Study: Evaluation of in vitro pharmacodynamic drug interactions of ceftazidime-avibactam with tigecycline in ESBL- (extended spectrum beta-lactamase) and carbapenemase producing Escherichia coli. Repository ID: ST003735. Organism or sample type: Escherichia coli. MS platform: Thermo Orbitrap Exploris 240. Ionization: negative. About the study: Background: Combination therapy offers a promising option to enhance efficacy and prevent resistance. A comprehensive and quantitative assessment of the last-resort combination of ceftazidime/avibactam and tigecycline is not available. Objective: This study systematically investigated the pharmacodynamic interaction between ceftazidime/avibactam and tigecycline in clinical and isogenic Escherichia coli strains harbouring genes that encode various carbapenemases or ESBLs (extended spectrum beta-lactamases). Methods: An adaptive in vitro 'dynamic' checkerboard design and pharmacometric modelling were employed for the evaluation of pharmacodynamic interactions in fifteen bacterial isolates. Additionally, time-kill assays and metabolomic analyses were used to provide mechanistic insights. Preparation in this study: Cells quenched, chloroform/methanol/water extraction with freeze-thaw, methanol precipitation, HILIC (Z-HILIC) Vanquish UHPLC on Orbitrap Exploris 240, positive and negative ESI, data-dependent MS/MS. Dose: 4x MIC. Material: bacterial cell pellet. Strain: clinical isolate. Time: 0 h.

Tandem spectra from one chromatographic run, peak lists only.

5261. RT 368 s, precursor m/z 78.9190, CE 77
44.450:25 69.676:25 78.919:999

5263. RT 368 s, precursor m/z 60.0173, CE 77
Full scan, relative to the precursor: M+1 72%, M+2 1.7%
60.017:999

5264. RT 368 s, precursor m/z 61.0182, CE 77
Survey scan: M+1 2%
61.018:999

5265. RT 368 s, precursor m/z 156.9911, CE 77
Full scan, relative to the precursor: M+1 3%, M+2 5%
59.014:999 112.923:55 142.952:59 143.128:54

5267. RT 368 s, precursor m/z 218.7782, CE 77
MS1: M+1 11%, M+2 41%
59.014:41 78.919:368 80.917:999 218.778:416

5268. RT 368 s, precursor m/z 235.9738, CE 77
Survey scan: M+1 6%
58.084:56 59.014:999 132.971:77 154.058:217

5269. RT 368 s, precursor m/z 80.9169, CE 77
49.243:35 50.050:26 59.180:24 59.339:27 68.199:30 69.117:27 80.917:999

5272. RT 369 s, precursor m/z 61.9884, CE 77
45.994:68 61.988:999

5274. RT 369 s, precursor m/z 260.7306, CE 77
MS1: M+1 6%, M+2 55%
78.919:792 80.917:999 152.278:30 191.721:32 260.731:750

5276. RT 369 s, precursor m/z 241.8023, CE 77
61.988:999

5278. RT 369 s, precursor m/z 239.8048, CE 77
50.414:44 61.988:999 76.802:44

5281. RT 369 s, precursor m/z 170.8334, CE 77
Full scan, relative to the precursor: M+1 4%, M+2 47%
51.901:24 92.128:24 146.031:25 170.833:999

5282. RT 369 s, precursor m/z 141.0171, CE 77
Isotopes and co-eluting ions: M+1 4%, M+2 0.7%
59.014:999

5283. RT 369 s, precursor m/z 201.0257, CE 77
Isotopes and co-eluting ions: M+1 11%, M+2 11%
59.014:999 61.988:31 157.036:77 201.026:87

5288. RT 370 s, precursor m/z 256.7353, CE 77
78.919:999 210.129:45 256.736:281

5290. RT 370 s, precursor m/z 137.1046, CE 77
51.904:8 93.047:10 137.105:999

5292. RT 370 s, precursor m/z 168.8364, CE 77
44.270:53 114.097:51 131.490:44 148.261:51 168.837:999

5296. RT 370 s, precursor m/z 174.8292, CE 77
40.877:80 43.672:95 47.723:81 81.853:87 114.469:86 116.990:82 121.348:97 138.857:90 174.829:999

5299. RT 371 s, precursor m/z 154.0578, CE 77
48.000:999 154.058:47

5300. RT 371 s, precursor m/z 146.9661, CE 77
45.994:42 61.988:999

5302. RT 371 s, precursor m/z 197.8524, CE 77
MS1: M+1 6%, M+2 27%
45.994:61 58.007:32 61.988:999 66.043:30 124.852:38

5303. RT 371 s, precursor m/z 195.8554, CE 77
44.547:37 45.994:45 61.988:999 89.134:32 99.711:36 105.728:35 184.818:39

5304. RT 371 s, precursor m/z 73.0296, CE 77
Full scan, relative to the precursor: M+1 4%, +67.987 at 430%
71.796:45 73.030:999

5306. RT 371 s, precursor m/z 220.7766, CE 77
59.014:91 73.895:52 78.919:519 80.917:999

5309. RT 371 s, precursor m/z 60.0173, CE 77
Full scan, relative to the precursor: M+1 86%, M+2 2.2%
60.017:999

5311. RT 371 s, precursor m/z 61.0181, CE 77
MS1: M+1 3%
61.018:999

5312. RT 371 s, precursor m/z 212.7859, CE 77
78.919:999 212.786:269

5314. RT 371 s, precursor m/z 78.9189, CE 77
41.207:28 52.728:25 60.088:26 74.507:25 78.919:999

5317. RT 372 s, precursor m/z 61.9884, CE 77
45.994:69 61.988:999

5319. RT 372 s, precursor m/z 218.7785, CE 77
78.919:334 80.917:999 218.779:331

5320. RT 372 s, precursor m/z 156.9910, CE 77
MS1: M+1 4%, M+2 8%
43.660:72 49.521:62 59.014:999

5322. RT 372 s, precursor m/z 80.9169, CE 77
50.218:37 51.931:37 53.160:29 59.224:31 77.103:35 80.917:999

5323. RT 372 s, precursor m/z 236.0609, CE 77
59.014:999 82.949:72 154.058:443

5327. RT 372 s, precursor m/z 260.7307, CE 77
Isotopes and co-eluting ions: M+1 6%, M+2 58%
59.508:98 78.919:668 80.917:999 97.660:71 126.247:115 205.528:92 208.414:82 260.731:517

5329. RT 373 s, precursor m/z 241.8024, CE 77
57.684:44 61.988:999 64.396:50 115.421:49 118.743:43 179.481:48

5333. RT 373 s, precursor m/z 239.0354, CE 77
56.252:38 61.989:999 81.696:38 115.491:38 131.461:42

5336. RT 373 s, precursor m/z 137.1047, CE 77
97.875:10 137.105:999

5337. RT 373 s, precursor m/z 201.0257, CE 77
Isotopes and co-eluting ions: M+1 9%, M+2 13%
59.014:999 61.989:40 157.036:61 201.026:77

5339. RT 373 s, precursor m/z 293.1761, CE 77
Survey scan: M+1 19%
61.064:51 61.987:52 71.014:93 87.018:47 192.117:61 220.147:462 221.155:999 236.105:631

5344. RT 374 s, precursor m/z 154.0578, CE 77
48.000:999 154.058:49

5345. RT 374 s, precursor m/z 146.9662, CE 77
45.993:43 61.988:999

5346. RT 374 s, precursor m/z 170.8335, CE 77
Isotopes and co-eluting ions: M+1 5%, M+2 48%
92.572:24 120.944:22 162.113:22 170.834:999

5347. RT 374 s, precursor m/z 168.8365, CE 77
44.021:32 66.180:31 102.795:34 103.184:35 104.798:34 168.837:999

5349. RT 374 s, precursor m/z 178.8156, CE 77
48.166:81 63.819:67 78.919:234 80.917:268 122.411:60 178.815:999

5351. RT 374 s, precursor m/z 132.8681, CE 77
53.936:24 65.913:21 79.081:22 132.868:999

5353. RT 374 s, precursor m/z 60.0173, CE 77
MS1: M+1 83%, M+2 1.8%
60.017:999

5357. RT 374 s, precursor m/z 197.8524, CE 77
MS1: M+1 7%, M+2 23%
61.988:999

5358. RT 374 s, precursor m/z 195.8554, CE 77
61.988:999

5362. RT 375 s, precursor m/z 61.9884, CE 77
45.994:64 61.988:999

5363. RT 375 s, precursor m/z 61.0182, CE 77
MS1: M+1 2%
61.018:999

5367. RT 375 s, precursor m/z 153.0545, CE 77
46.996:159 48.000:999

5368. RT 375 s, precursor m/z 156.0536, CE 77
43.942:32 48.000:75 49.995:999

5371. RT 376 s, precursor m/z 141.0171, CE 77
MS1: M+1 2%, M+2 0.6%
59.014:999

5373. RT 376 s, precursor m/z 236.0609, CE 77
59.014:999 72.022:78 107.047:75 154.058:763 176.033:75 222.015:90

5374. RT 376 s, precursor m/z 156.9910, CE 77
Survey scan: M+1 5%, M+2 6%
51.614:53 59.014:999 59.712:63 75.338:51 76.135:55 103.628:53 117.873:57 129.348:60 141.702:55

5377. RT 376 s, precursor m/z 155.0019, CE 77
45.474:179 48.999:999 62.406:161 77.123:161 134.138:168

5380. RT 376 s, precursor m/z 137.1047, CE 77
74.889:8 94.980:10 131.900:9 137.105:999

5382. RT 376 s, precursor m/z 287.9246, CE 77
55.076:116 75.013:182 104.019:94 151.022:102 154.058:583 172.903:157 251.948:999 287.925:181

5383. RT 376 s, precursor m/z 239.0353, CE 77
61.988:999 125.607:34 146.811:32 223.202:31

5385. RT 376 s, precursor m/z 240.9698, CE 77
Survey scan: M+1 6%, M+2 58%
59.014:999 61.988:108 65.024:82 105.010:80

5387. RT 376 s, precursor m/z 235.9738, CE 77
51.925:73 59.014:999 69.970:87 97.069:72 112.150:91 126.879:70 154.058:676 196.836:66

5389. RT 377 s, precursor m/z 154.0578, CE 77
48.000:999 154.058:48

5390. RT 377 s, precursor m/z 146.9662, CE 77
45.994:40 61.988:999

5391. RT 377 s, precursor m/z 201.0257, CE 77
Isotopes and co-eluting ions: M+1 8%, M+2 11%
59.014:999 61.989:37 157.036:59 201.027:45

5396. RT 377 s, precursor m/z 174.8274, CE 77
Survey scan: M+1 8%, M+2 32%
44.024:56 45.034:61 164.210:58 174.829:999

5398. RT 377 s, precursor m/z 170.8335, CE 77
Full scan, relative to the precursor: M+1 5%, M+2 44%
98.423:14 107.130:16 170.834:999

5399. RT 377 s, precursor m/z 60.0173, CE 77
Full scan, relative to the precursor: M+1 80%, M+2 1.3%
60.017:999

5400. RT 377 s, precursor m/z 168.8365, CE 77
47.615:19 48.269:23 50.131:20 58.573:22 59.368:21 61.221:27 67.187:25 67.783:22 72.009:24 107.795:21 123.498:24 159.979:21 168.837:999

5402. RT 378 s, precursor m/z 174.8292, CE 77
42.242:59 75.826:65 95.085:60 108.417:67 174.829:999

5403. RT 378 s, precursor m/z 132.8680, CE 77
47.901:16 56.907:19 89.038:16 132.868:999

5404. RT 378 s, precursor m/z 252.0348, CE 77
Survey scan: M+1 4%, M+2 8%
51.884:414 53.488:396 64.606:363 75.100:334 154.058:999

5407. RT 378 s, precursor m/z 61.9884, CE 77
45.994:69 61.988:999

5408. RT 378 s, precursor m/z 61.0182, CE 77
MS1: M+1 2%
61.018:999

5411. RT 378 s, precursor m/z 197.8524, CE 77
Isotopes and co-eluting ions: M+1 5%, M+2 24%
45.994:50 61.988:999

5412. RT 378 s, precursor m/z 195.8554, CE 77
45.994:31 61.988:999

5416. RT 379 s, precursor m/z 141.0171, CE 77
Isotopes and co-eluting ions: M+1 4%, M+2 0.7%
59.014:999

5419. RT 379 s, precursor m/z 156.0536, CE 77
48.000:105 49.995:999 135.917:37 156.052:39

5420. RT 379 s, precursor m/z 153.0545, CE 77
46.996:157 48.000:999 114.810:30 117.476:31 149.954:32

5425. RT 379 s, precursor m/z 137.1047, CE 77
59.007:9 137.105:999

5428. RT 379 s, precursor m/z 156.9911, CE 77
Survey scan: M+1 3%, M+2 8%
59.014:999 78.880:77 83.909:64 135.862:70

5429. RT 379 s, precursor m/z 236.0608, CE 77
57.430:82 59.014:999 67.390:81 95.459:99 106.742:97 113.274:95 127.392:87 154.058:615

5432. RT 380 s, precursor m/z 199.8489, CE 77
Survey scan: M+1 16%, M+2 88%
49.019:30 61.989:999 177.892:32 199.849:44

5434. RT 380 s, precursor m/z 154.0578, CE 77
48.000:999 154.058:51

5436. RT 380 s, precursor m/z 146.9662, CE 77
45.994:35 61.988:999

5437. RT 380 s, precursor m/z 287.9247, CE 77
56.222:124 80.559:125 154.058:368 172.903:161 251.949:999

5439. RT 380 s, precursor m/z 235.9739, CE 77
59.014:999 63.660:75 70.611:80 80.729:90 154.058:608

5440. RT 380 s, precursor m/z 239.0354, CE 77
60.598:48 61.988:999 131.494:58 150.145:59 193.614:54 201.725:47

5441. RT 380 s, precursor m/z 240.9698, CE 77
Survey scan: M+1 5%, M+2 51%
50.455:99 59.014:999 61.285:90 68.673:87 78.420:88 93.651:105 99.156:93 148.180:99

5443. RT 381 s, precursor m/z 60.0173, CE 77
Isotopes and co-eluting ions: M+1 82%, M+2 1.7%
59.014:5 60.017:999

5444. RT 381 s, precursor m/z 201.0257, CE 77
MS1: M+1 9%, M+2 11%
59.014:999 157.036:58 201.026:40

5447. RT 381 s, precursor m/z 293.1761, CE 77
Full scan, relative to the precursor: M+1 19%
71.014:66 161.977:57 192.117:62 220.146:604 221.155:999 236.106:558
